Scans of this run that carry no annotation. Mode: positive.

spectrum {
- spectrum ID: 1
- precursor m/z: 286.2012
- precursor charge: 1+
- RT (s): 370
| 86.1070 | 100 |;
| 244.0020 | 64 |;
| 123.1281 | 64 |;
| 80.9970 | 58 |;
| 84.9580 | 43 |;
| 90.9241 | 43 |;
| 150.0320 | 33 |;
| 213.8380 | 29 |;
| 168.0821 | 25 |;
| 226.0680 | 24 |;
| 102.1151 | 23 |;
| 162.0540 | 23 |;
| 84.0921 | 20 |;
| 202.1521 | 19 |;
| 54.9690 | 19 |;
| 218.0040 | 18 |;
| 270.0911 | 18 |;
| 82.9630 | 17 |
}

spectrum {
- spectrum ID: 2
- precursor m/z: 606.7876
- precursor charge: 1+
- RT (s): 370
| 227.0110 | 100 |;
| 217.0160 | 85 |;
| 218.9290 | 50 |;
| 276.8810 | 45 |;
| 334.9660 | 44 |;
| 158.9311 | 34 |;
| 91.0710 | 34 |;
| 353.0131 | 28 |;
| 402.6721 | 26 |;
| 345.0771 | 24 |;
| 440.8910 | 23 |;
| 470.6600 | 23 |;
| 470.9720 | 21 |;
| 299.1350 | 20 |;
| 221.0860 | 18 |;
| 420.9150 | 17 |;
| 343.0451 | 17 |;
| 443.2400 | 16 |
}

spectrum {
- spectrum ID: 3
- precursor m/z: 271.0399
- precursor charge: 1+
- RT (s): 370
| 134.9850 | 100 |;
| 105.0161 | 50 |;
| 243.0630 | 13 |;
| 81.0120 | 12 |;
| 123.0800 | 10 |;
| 56.9740 | 9 |;
| 116.9670 | 8 |;
| 220.7910 | 8 |;
| 83.0291 | 8 |;
| 221.1700 | 8 |;
| 87.9741 | 7 |;
| 203.0230 | 7 |;
| 57.9900 | 7 |;
| 142.0150 | 7 |;
| 90.9450 | 7 |;
| 144.9720 | 6 |;
| 102.1050 | 6 |;
| 71.0580 | 5 |
}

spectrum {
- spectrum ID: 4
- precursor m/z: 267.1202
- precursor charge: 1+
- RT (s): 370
| 80.9311 | 100 |;
| 85.0240 | 86 |;
| 82.9010 | 72 |;
| 243.9960 | 62 |;
| 207.1151 | 47 |;
| 189.0950 | 44 |;
| 249.1320 | 36 |;
| 123.1630 | 32 |;
| 90.8700 | 31 |;
| 98.9270 | 31 |;
| 141.0170 | 30 |;
| 198.9280 | 29 |;
| 57.0420 | 29 |;
| 109.1230 | 26 |;
| 226.1640 | 24 |;
| 110.9691 | 22 |;
| 125.0390 | 21 |;
| 88.9910 | 20 |
}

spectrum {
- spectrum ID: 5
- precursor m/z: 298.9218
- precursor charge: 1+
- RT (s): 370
| 104.9830 | 100 |;
| 80.9451 | 80 |;
| 230.9131 | 69 |;
| 280.9880 | 51 |;
| 162.9550 | 46 |;
| 90.9680 | 42 |;
| 240.1130 | 39 |;
| 163.9751 | 32 |;
| 283.1000 | 29 |;
| 170.9971 | 26 |;
| 83.0150 | 25 |;
| 213.0190 | 25 |;
| 123.1591 | 23 |;
| 248.9280 | 22 |;
| 202.0600 | 21 |;
| 240.7440 | 20 |;
| 238.9750 | 19 |;
| 56.9990 | 19 |
}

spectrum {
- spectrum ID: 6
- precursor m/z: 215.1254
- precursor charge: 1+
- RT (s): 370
| 99.0890 | 100 |;
| 158.9731 | 70 |;
| 84.0561 | 61 |;
| 115.0890 | 58 |;
| 102.0301 | 49 |;
| 87.0100 | 17 |;
| 54.9220 | 16 |;
| 88.1080 | 10 |;
| 74.9270 | 9 |;
| 80.9190 | 9 |;
| 160.0610 | 6 |;
| 157.8760 | 4 |
}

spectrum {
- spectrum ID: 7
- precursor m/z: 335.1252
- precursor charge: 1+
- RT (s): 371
| 199.9760 | 100 |;
| 91.0020 | 83 |;
| 80.9490 | 74 |;
| 123.0841 | 62 |;
| 144.0651 | 45 |;
| 143.0721 | 41 |;
| 209.9301 | 40 |;
| 164.0280 | 38 |;
| 293.8220 | 36 |;
| 254.9330 | 34 |;
| 268.1080 | 32 |;
| 217.8761 | 31 |;
| 83.0031 | 31 |;
| 182.0260 | 30 |;
| 71.9941 | 28 |;
| 212.8181 | 28 |;
| 250.0981 | 27 |;
| 148.9601 | 27 |
}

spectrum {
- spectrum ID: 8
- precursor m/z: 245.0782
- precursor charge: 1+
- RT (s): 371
| 204.0101 | 100 |;
| 222.0930 | 72 |;
| 144.9850 | 23 |;
| 83.9800 | 22 |;
| 125.9761 | 14 |;
| 227.1331 | 14 |;
| 99.0530 | 13 |;
| 101.9810 | 12 |;
| 54.9810 | 10 |;
| 162.9630 | 10 |;
| 160.9570 | 10 |;
| 84.8900 | 7 |;
| 189.0920 | 7 |;
| 87.1091 | 7 |;
| 83.0270 | 7 |;
| 81.0070 | 6 |;
| 186.9500 | 6 |;
| 202.0190 | 6 |
}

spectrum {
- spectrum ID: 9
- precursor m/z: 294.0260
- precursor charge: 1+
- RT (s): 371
| 164.0461 | 100 |;
| 225.9510 | 45 |;
| 202.0670 | 38 |;
| 123.0980 | 30 |;
| 80.9891 | 27 |;
| 90.9910 | 24 |;
| 203.2551 | 21 |;
| 124.0310 | 17 |;
| 143.1380 | 17 |;
| 57.9950 | 14 |;
| 101.0880 | 14 |;
| 158.7981 | 13 |;
| 218.0980 | 11 |;
| 171.2141 | 11 |;
| 160.9220 | 10 |;
| 170.8730 | 10 |;
| 276.0720 | 9 |;
| 64.9440 | 9 |
}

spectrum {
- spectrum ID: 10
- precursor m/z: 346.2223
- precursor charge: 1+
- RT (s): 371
| 102.0951 | 100 |;
| 224.2030 | 80 |;
| 247.0650 | 61 |;
| 103.0910 | 54 |;
| 142.9570 | 47 |;
| 90.9880 | 41 |;
| 80.9810 | 36 |;
| 206.0890 | 33 |;
| 246.0401 | 32 |;
| 124.1520 | 23 |;
| 123.0350 | 20 |;
| 158.9700 | 17 |;
| 221.9470 | 14 |;
| 207.0970 | 14 |;
| 84.0690 | 13 |;
| 202.0690 | 12 |;
| 210.9160 | 11 |;
| 288.9410 | 10 |
}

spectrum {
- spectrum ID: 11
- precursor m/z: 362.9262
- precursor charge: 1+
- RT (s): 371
| 90.9830 | 100 |;
| 158.9560 | 48 |;
| 160.0280 | 30 |;
| 91.9420 | 25 |;
| 227.9001 | 20 |;
| 123.0690 | 15 |;
| 80.9591 | 13 |;
| 149.0910 | 12 |;
| 295.9911 | 11 |;
| 163.8871 | 9 |;
| 313.9021 | 9 |;
| 149.9981 | 8 |;
| 215.9360 | 8 |;
| 226.7690 | 7 |;
| 156.0221 | 7 |;
| 249.9510 | 6 |;
| 271.9540 | 6 |;
| 223.0910 | 5 |
}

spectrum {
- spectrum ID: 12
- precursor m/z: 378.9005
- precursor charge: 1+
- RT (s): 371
| 242.9371 | 100 |;
| 311.0121 | 94 |;
| 106.9330 | 71 |;
| 143.0341 | 67 |;
| 216.0851 | 64 |;
| 80.9841 | 60 |;
| 250.1490 | 57 |;
| 123.0450 | 57 |;
| 202.1380 | 56 |;
| 174.8761 | 47 |;
| 260.1050 | 40 |;
| 184.0330 | 33 |;
| 102.0561 | 32 |;
| 163.9400 | 24 |;
| 158.9750 | 24 |;
| 91.0440 | 21 |;
| 272.0700 | 21 |;
| 328.9201 | 19 |
}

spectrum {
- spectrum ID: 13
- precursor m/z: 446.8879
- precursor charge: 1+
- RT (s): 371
| 360.9670 | 100 |;
| 242.9160 | 69 |;
| 310.9870 | 47 |;
| 90.9880 | 38 |;
| 174.9510 | 34 |;
| 106.9311 | 31 |;
| 99.0920 | 26 |;
| 342.8751 | 24 |;
| 359.0380 | 21 |;
| 73.0060 | 20 |;
| 252.8350 | 19 |;
| 226.9431 | 19 |;
| 167.0360 | 18 |;
| 158.8711 | 17 |;
| 134.9700 | 15 |;
| 270.8670 | 14 |;
| 224.9061 | 13 |;
| 360.1560 | 11 |
}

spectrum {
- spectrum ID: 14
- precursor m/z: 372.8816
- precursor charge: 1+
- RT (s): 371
| 91.0151 | 100 |;
| 123.1210 | 33 |;
| 158.9601 | 25 |;
| 287.0320 | 25 |;
| 81.0000 | 23 |;
| 216.1071 | 23 |;
| 102.0551 | 22 |;
| 202.0970 | 22 |;
| 304.9410 | 21 |;
| 250.0280 | 19 |;
| 168.9380 | 18 |;
| 124.0760 | 16 |;
| 72.9070 | 15 |;
| 143.0470 | 14 |;
| 247.1420 | 14 |;
| 217.1820 | 13 |;
| 236.7510 | 12 |;
| 134.9980 | 11 |
}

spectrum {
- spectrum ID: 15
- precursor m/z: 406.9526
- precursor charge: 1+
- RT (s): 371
| 135.0101 | 100 |;
| 270.8900 | 69 |;
| 338.9471 | 20 |;
| 82.9221 | 14 |;
| 90.9570 | 14 |;
| 80.9990 | 14 |;
| 292.8170 | 13 |;
| 202.9411 | 13 |;
| 242.8980 | 13 |;
| 220.8310 | 12 |;
| 310.9490 | 9 |;
| 281.0130 | 9 |;
| 145.0190 | 8 |;
| 241.0350 | 8 |;
| 288.8951 | 7 |;
| 218.9300 | 7 |;
| 102.0000 | 7 |;
| 142.9400 | 6 |
}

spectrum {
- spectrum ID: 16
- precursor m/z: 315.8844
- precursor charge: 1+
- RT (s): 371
| 216.1210 | 100 |;
| 102.0891 | 39 |;
| 176.0511 | 23 |;
| 123.1640 | 14 |;
| 159.0160 | 14 |;
| 115.0500 | 4 |;
| 84.9970 | 4 |
}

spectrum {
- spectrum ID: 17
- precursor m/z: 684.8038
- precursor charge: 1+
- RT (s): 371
| 226.9480 | 100 |;
| 216.8620 | 83 |;
| 412.9890 | 45 |;
| 298.8850 | 36 |;
| 218.7530 | 35 |;
| 91.1030 | 30 |;
| 480.6991 | 28 |;
| 344.7180 | 26 |;
| 359.1180 | 24 |;
| 219.1221 | 19 |;
| 354.8220 | 18 |;
| 355.9950 | 18 |;
| 429.8971 | 18 |;
| 397.0350 | 18 |;
| 159.0671 | 15 |;
| 367.0110 | 15 |;
| 420.9940 | 14 |;
| 548.5190 | 14 |
}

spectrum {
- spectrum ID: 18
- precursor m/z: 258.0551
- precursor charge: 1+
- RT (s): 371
| 58.0240 | 100 |;
| 158.0491 | 84 |;
| 230.0320 | 49 |;
| 123.1520 | 48 |;
| 101.0910 | 41 |;
| 213.8460 | 31 |;
| 102.0881 | 24 |;
| 202.0250 | 16 |;
| 212.1080 | 16 |;
| 81.0571 | 15 |;
| 118.1141 | 15 |;
| 199.9491 | 13 |;
| 57.0231 | 13 |;
| 240.0230 | 13 |;
| 104.0360 | 7 |;
| 186.0870 | 6 |;
| 124.9850 | 6 |;
| 85.9660 | 6 |
}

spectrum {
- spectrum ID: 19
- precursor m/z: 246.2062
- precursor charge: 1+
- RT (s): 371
| 102.0920 | 100 |;
| 99.0530 | 77 |;
| 203.9760 | 73 |;
| 115.0620 | 64 |;
| 84.0510 | 60 |;
| 100.9520 | 57 |;
| 164.0390 | 45 |;
| 161.9990 | 41 |;
| 189.1240 | 39 |;
| 145.1130 | 37 |;
| 146.0571 | 35 |;
| 202.0350 | 33 |;
| 73.0420 | 33 |;
| 217.9151 | 29 |;
| 68.9901 | 26 |;
| 123.0641 | 22 |;
| 84.9281 | 20 |;
| 204.8810 | 19 |
}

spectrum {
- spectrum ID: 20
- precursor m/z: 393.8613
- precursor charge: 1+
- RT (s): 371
| 297.8000 | 100 |;
| 123.1090 | 88 |;
| 325.8210 | 85 |;
| 257.7900 | 65 |;
| 143.1020 | 60 |;
| 102.0520 | 55 |;
| 81.0680 | 53 |;
| 308.0680 | 51 |;
| 193.1340 | 50 |;
| 202.0760 | 49 |;
| 82.8970 | 39 |;
| 329.7730 | 39 |;
| 91.0610 | 39 |;
| 366.0790 | 38 |;
| 216.1921 | 34 |;
| 263.8870 | 30 |;
| 199.9311 | 30 |;
| 323.8810 | 29 |
}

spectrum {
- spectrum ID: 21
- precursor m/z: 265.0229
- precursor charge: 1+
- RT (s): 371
| 80.8980 | 100 |;
| 145.0540 | 88 |;
| 159.0080 | 60 |;
| 128.9830 | 49 |;
| 99.0021 | 45 |;
| 123.1620 | 42 |;
| 223.0641 | 34 |;
| 56.8980 | 30 |;
| 135.0660 | 30 |;
| 184.1391 | 29 |;
| 202.0690 | 28 |;
| 221.9530 | 22 |;
| 177.0340 | 18 |;
| 205.0760 | 18 |;
| 57.9340 | 16 |;
| 193.1821 | 16 |;
| 62.0630 | 15 |;
| 149.0750 | 15 |
}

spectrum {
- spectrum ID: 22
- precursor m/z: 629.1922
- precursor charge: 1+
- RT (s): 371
| 246.1670 | 100 |;
| 328.1811 | 71 |;
| 102.1191 | 68 |;
| 184.1080 | 58 |;
| 288.9550 | 47 |;
| 385.3310 | 33 |;
| 123.1140 | 18 |;
| 467.3400 | 17 |;
| 529.3480 | 17 |;
| 302.0640 | 16 |;
| 356.9950 | 14 |;
| 445.9540 | 12 |;
| 227.0460 | 11 |;
| 299.0751 | 11 |;
| 202.1200 | 11 |;
| 220.8430 | 9 |;
| 384.9011 | 8 |;
| 425.0240 | 7 |
}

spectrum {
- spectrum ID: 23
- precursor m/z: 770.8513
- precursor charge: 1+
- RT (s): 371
| 226.9510 | 100 |;
| 294.8160 | 17 |;
| 362.7900 | 15 |;
| 430.7250 | 15 |;
| 158.9610 | 11 |;
| 363.1890 | 10 |;
| 216.8450 | 10 |;
| 90.9420 | 7 |;
| 622.0341 | 6 |;
| 477.0441 | 6 |;
| 498.9351 | 6 |;
| 448.7421 | 5 |;
| 509.2380 | 5 |;
| 314.8820 | 5 |;
| 745.0251 | 5 |;
| 352.9310 | 4 |
}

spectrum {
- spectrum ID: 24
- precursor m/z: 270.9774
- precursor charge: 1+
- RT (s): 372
| 134.9680 | 100 |;
| 104.9781 | 59 |;
| 141.9960 | 20 |;
| 117.0281 | 16 |;
| 80.9200 | 12 |;
| 203.0010 | 11 |;
| 82.9030 | 8 |;
| 243.0251 | 8 |;
| 220.7640 | 8 |;
| 57.0290 | 8 |;
| 123.0720 | 8 |;
| 90.9670 | 8 |;
| 102.0961 | 7 |;
| 171.2150 | 7 |;
| 130.0570 | 7 |;
| 145.1061 | 6 |;
| 221.1030 | 6 |;
| 164.9020 | 6 |
}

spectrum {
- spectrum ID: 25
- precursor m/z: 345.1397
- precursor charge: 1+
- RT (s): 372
| 222.0641 | 100 |;
| 345.1371 | 76 |;
| 203.9901 | 33 |;
| 80.9090 | 9 |;
| 83.0021 | 7 |;
| 102.1200 | 7 |;
| 90.9820 | 6 |
}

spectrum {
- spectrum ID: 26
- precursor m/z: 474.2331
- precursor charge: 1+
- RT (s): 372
| 216.1440 | 100 |;
| 260.0391 | 59 |;
| 123.1271 | 28 |;
| 158.9301 | 16 |;
| 176.0721 | 8 |;
| 219.9700 | 7 |
}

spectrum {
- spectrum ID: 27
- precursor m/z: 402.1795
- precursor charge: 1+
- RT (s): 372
| 99.0860 | 100 |;
| 224.9471 | 92 |;
| 225.9570 | 88 |;
| 296.0990 | 75 |;
| 240.0511 | 63 |;
| 239.0750 | 58 |;
| 222.1180 | 54 |;
| 171.1241 | 51 |;
| 221.1190 | 47 |;
| 300.0080 | 42 |;
| 149.0190 | 34 |;
| 90.9901 | 30 |;
| 185.0300 | 29 |;
| 100.0431 | 29 |;
| 294.9640 | 26 |;
| 167.0500 | 25 |;
| 334.9410 | 24 |;
| 314.0520 | 21 |
}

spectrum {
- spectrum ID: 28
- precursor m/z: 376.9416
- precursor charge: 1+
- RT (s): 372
| 90.9861 | 100 |;
| 105.0150 | 95 |;
| 241.0020 | 70 |;
| 158.9261 | 44 |;
| 172.9140 | 37 |;
| 123.0291 | 23 |;
| 280.7650 | 21 |;
| 134.9800 | 21 |;
| 308.7970 | 19 |;
| 102.1050 | 18 |;
| 250.9610 | 18 |;
| 258.8170 | 17 |;
| 222.9301 | 16 |;
| 164.0150 | 15 |;
| 121.0330 | 15 |;
| 86.0770 | 13 |;
| 249.0261 | 12 |;
| 319.0340 | 11 |
}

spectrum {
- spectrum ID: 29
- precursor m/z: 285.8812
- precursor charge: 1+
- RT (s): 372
| 80.9430 | 100 |;
| 90.9480 | 88 |;
| 150.0261 | 63 |;
| 244.0261 | 60 |;
| 85.0210 | 51 |;
| 123.1420 | 49 |;
| 226.2121 | 42 |;
| 159.9600 | 41 |;
| 202.0831 | 37 |;
| 102.1310 | 36 |;
| 144.9960 | 32 |;
| 270.0720 | 32 |;
| 162.0450 | 32 |;
| 83.0050 | 29 |;
| 218.1340 | 27 |;
| 68.9950 | 24 |;
| 217.0300 | 24 |;
| 216.0381 | 24 |
}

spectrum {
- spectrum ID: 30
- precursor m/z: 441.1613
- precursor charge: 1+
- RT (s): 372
| 99.1180 | 100 |;
| 102.0850 | 34 |;
| 352.0740 | 31 |;
| 90.9331 | 26 |;
| 169.0020 | 26 |;
| 184.1850 | 26 |;
| 158.8450 | 23 |;
| 341.1760 | 14 |;
| 236.9631 | 10 |;
| 373.0330 | 9 |;
| 314.9360 | 9 |;
| 80.9700 | 8 |;
| 302.2460 | 8 |;
| 188.9011 | 7 |;
| 305.1240 | 6 |;
| 304.7050 | 6 |;
| 311.3640 | 5 |;
| 423.3290 | 5 |
}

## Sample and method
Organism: Homo sapiens
Acquired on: Orbitrap Eclipse
Preparation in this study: NIST SRM 1950 plasma lipid extract, capillary nanoLC, nanoelectrospray, Orbitrap Eclipse; data-dependent MS/MS acquired in Orbitrap or linear ion trap.
Material: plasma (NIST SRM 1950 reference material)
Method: MS/MS in quadrupole linear ion trap
Data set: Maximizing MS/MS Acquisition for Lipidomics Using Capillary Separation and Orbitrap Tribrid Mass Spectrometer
